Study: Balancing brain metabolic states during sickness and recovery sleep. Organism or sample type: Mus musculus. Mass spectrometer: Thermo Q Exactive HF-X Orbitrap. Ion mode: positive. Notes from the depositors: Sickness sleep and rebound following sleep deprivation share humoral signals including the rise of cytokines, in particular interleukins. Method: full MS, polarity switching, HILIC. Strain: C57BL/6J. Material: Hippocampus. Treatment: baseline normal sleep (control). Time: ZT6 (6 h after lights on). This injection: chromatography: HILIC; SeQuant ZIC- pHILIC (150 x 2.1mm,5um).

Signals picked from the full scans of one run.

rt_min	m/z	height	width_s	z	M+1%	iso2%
11.63	114.0660	4.7e6	6	-	-	-
11.63	136.0615	2.8e6	72	-	-	-
11.63	176.9900	1.5e6	11	-	-	-
11.63	333.9396	6.7e5	10	-	-	-
11.63	352.9485	5.8e5	11	-	-	-
11.63	212.1197	4.0e5	11	-	-	-
11.63	176.9622	3.9e5	8	-	-	-
11.65	212.1006	5.1e5	249	-	-	-
11.65	621.3167	4.7e5	4	-	-	-
11.65	352.9881	4.2e5	11	-	-	-
11.67	104.0703	6.1e6	8	-	-	-
11.67	175.1438	1.4e6	10	-	-	-
11.67	414.8611	3.0e5	28	-	-	-
11.67	430.0871	3.0e5	24	-	-	-
11.70	95.9963	3.5e5	6	-	-	-
11.72	464.0800	3.1e6	8	1	14	-
11.72	193.9751	5.7e5	9	-	-	-
11.72	352.8792	4.0e5	9	-	-	-
11.74	171.1125	2.7e6	29	-	-	-
11.74	152.0703	6.1e5	35	-	-	-
11.74	176.9875	4.9e5	6	-	-	-
11.74	212.0889	4.8e5	35	-	-	-
11.76	176.9524	1.4e6	9	-	-	-
11.78	136.0615	2.6e6	17	-	-	-
11.80	104.0704	5.9e6	37	-	-	-
11.80	194.0841	4.0e6	6	-	-	-
11.80	122.0809	2.7e6	17	1	6	-
11.80	132.1016	2.3e6	12	-	-	-
11.80	176.9780	4.9e5	9	-	-	-
11.80	258.9162	3.9e5	18	-	-	-
11.80	172.1158	3.5e5	65	-	-	-
11.80	178.1332	2.8e5	26	-	-	-
11.82	98.9840	2.0e6	6	-	-	-
11.82	321.9118	1.1e6	18	1	15	16
11.82	434.8797	3.5e5	16	-	-	-
11.83	176.9901	1.4e6	10	-	-	-
11.83	275.9426	6.0e5	19	-	-	-
11.83	194.0193	5.3e5	12	-	-	-
11.83	352.9877	3.9e5	12	-	-	-
11.85	176.9664	1.3e6	57	-	-	-
11.85	362.9381	2.8e5	15	-	-	-
11.87	193.9925	5.8e5	15	-	-	-
11.87	334.9234	4.4e5	61	-	-	-
11.87	456.8488	4.3e5	19	-	-	-
11.87	632.8122	3.3e5	15	-	-	-
11.89	135.1013	3.5e6	8	-	-	-
11.89	203.1498	2.7e6	12	1	8	-
11.89	406.1445	6.8e5	9	-	-	-
11.91	98.9839	1.8e6	6	-	-	-
11.91	176.9514	1.4e6	8	-	-	-
11.91	193.9752	5.3e5	9	-	-	-
11.91	212.0695	4.0e5	9	-	-	-
11.91	352.8811	4.0e5	22	-	-	-
11.93	114.0660	5.3e6	17	-	-	-
11.93	176.9672	1.6e6	30	-	-	-
11.93	95.9964	4.0e5	16	-	-	-
11.95	194.0841	3.8e6	7	-	-	-
11.95	523.9964	3.2e5	8	-	-	-
11.97	128.1067	2.5e6	28	-	-	-
11.97	124.0867	2.2e6	9	-	-	-
11.97	397.9195	5.0e5	55	-	-	-
11.98	124.0966	2.3e6	230	-	-	-
12.00	341.0025	1.3e6	9	-	-	-
12.00	516.9659	5.1e5	7	-	-	-
12.00	212.1197	3.6e5	11	-	-	-
12.00	692.9294	2.9e5	9	-	-	-
12.00	358.0288	2.8e5	9	-	-	-
12.02	176.9899	1.3e6	11	-	-	-
12.02	194.0193	5.3e5	11	-	-	-
12.02	352.9878	3.9e5	11	-	-	-
12.02	86.0962	2.7e5	13	-	-	-
12.04	194.0840	3.8e6	4	-	-	-
12.06	158.9604	5.5e6	100	-	-	-
12.06	199.9868	2.8e6	13	-	-	-
12.06	98.9840	2.0e6	16	-	-	-
12.06	238.0234	3.8e5	15	-	-	-
12.08	176.9521	1.3e6	10	-	-	-
12.08	193.9926	6.5e5	24	-	-	-
12.10	193.9754	5.1e5	10	-	-	-
12.10	95.9963	3.3e5	9	-	-	-
12.10	76.0755	3.0e5	15	-	-	-
12.11	122.0809	2.6e6	18	-	-	-
12.17	164.1278	3.0e5	15	-	-	-
12.19	132.1016	2.3e6	18	-	-	-
12.19	176.9900	1.2e6	12	-	-	-
12.19	194.0194	4.6e5	12	-	-	-
12.21	194.0037	4.8e5	10	-	-	-
12.23	98.9840	1.8e6	7	-	-	-
12.23	176.9510	1.1e6	6	-	-	-
12.23	84.0806	4.5e5	13	-	-	-
12.23	220.1815	4.4e5	34	-	-	-
12.26	135.1013	3.6e6	24	-	-	-
12.26	136.0615	3.2e6	29	-	-	-
12.26	352.8809	4.2e5	13	-	-	-
12.28	176.9524	1.3e6	11	-	-	-
12.28	102.0911	1.1e6	30	-	-	-
12.28	130.0860	1.1e6	13	-	-	-
12.30	352.9220	5.4e5	52	-	-	-
12.30	95.9964	3.3e5	11	-	-	-
12.34	130.0496	3.6e6	6	-	-	-
